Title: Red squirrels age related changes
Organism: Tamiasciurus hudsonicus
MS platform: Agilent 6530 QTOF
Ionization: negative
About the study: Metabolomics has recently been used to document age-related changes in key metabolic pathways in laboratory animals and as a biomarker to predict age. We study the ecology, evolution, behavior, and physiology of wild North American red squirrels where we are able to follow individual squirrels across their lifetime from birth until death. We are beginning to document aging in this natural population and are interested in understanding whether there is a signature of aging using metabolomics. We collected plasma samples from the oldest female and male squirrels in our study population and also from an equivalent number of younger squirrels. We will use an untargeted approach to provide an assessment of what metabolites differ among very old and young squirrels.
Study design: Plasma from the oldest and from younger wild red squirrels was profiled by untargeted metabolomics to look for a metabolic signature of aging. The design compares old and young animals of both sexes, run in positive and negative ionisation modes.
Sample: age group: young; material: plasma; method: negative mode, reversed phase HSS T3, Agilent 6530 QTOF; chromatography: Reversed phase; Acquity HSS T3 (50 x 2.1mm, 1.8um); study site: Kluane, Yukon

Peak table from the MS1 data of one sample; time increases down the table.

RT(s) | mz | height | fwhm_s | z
799 | 207.049 | 7.9e2 | 5 | -
800 | 166.924 | 8.1e2 | 83 | -
800 | 232.914 | 8.1e2 | 17 | -
802 | 221.844 | 1.2e3 | 42 | -
802 | 134.869 | 1.7e3 | 12 | -
802 | 219.848 | 1.4e3 | 5 | -
803 | 209.117 | 1.3e3 | 5 | -
803 | 223.133 | 8.4e2 | 7 | -
803 | 248.962 | 1.3e3 | 52 | -
804 | 229.107 | 1.2e3 | 6 | -
805 | 115.076 | 2.3e3 | 5 | -
805 | 185.117 | 9.5e2 | 4 | -
807 | 190.934 | 1.8e3 | 11 | -
807 | 265.852 | 1.3e3 | 32 | -
807 | 271.834 | 1.0e3 | 23 | -
808 | 371.134 | 1.2e3 | 4 | -
808 | 188.950 | 1.4e3 | 10 | -
811 | 223.099 | 2.0e3 | 3 | -
811 | 256.953 | 8.4e2 | 17 | -
811 | 119.946 | 9.0e2 | 16 | -
812 | 217.865 | 1.3e3 | 65 | -
812 | 187.874 | 8.0e2 | 9 | -
813 | 271.836 | 8.0e2 | 12 | -
814 | 411.240 | 1.7e3 | 5 | 1
814 | 401.211 | 9.5e2 | 6 | -
814 | 187.098 | 8.0e2 | 6 | -
815 | 187.873 | 8.4e2 | 9 | -
815 | 405.192 | 9.3e2 | 4 | -
816 | 395.163 | 1.3e3 | 5 | -
816 | 267.848 | 1.2e3 | 60 | -
816 | 221.844 | 1.1e3 | 10 | -
817 | 269.839 | 1.2e3 | 51 | -
820 | 171.102 | 2.0e3 | 5 | -
820 | 237.076 | 1.3e3 | 5 | -
820 | 207.050 | 7.9e2 | 9 | -
821 | 127.112 | 1.8e3 | 5 | -
822 | 162.839 | 2.5e3 | 403 | -
823 | 163.076 | 9.6e2 | 5 | -
824 | 279.018 | 2.4e3 | 5 | 1
824 | 285.034 | 8.5e2 | 6 | -
824 | 149.060 | 3.0e3 | 5 | -
824 | 217.048 | 2.9e3 | 6 | 1
824 | 309.903 | 2.1e3 | 8 | -
824 | 311.900 | 2.0e3 | 8 | -
824 | 248.963 | 1.0e3 | 7 | -
824 | 267.958 | 8.3e2 | 3 | -
825 | 209.117 | 1.5e3 | 5 | -
825 | 347.008 | 9.0e2 | 6 | -
825 | 185.118 | 1.1e3 | 7 | -
825 | 197.119 | 8.5e2 | 3 | -
826 | 160.842 | 2.7e3 | 650 | -
826 | 130.948 | 2.2e3 | 36 | -
827 | 207.930 | 1.4e3 | 7 | -
827 | 170.870 | 8.5e2 | 67 | -
828 | 219.847 | 1.6e3 | 7 | -
828 | 242.947 | 1.2e3 | 3 | -
828 | 221.845 | 9.7e2 | 4 | -
829 | 110.976 | 8.0e2 | 12 | -
829 | 269.139 | 1.0e3 | 7 | -
834 | 265.852 | 1.1e3 | 6 | -
834 | 248.960 | 1.2e3 | 45 | -
834 | 179.054 | 8.7e2 | 3 | -
835 | 144.924 | 8.2e2 | 36 | -
836 | 134.867 | 1.8e3 | 63 | -
837 | 132.869 | 1.5e3 | 8 | -
837 | 207.052 | 8.0e2 | 12 | -
838 | 130.947 | 2.5e3 | 9 | -
839 | 265.851 | 1.6e3 | 92 | -
840 | 375.156 | 9.4e2 | 5 | -
841 | 207.047 | 9.4e2 | 4 | -
842 | 146.941 | 1.1e3 | 2 | -
842 | 289.124 | 8.0e2 | 4 | -
843 | 207.931 | 1.5e3 | 33 | -
843 | 424.197 | 1.5e3 | 5 | -
843 | 209.117 | 9.7e2 | 15 | -
843 | 197.808 | 7.9e2 | 22 | -
843 | 267.848 | 1.2e3 | 40 | -
844 | 219.847 | 1.7e3 | 27 | -
844 | 117.929 | 7.9e2 | 58 | -
844 | 164.836 | 1.1e3 | 46 | -
844 | 206.973 | 9.2e2 | 18 | -
844 | 145.932 | 8.6e2 | 9 | -
845 | 187.874 | 9.6e2 | 49 | -
846 | 201.889 | 8.1e2 | 20 | -
847 | 110.977 | 1.0e3 | 29 | -
848 | 242.944 | 1.7e3 | 73 | -
848 | 248.963 | 9.2e2 | 5 | -
849 | 225.110 | 9.3e2 | 5 | -
850 | 239.127 | 1.0e3 | 5 | -
850 | 256.955 | 8.9e2 | 25 | -
851 | 144.924 | 8.0e2 | 15 | -
851 | 232.913 | 8.3e2 | 10 | -
854 | 201.889 | 1.1e3 | 16 | -
854 | 180.899 | 9.8e2 | 21 | -
855 | 256.954 | 9.0e2 | 20 | -
855 | 207.056 | 8.8e2 | 4 | -
856 | 211.917 | 8.4e2 | 13 | -
857 | 130.948 | 2.5e3 | 20 | -
858 | 359.170 | 8.4e2 | 4 | -
859 | 359.175 | 9.0e2 | 6 | -
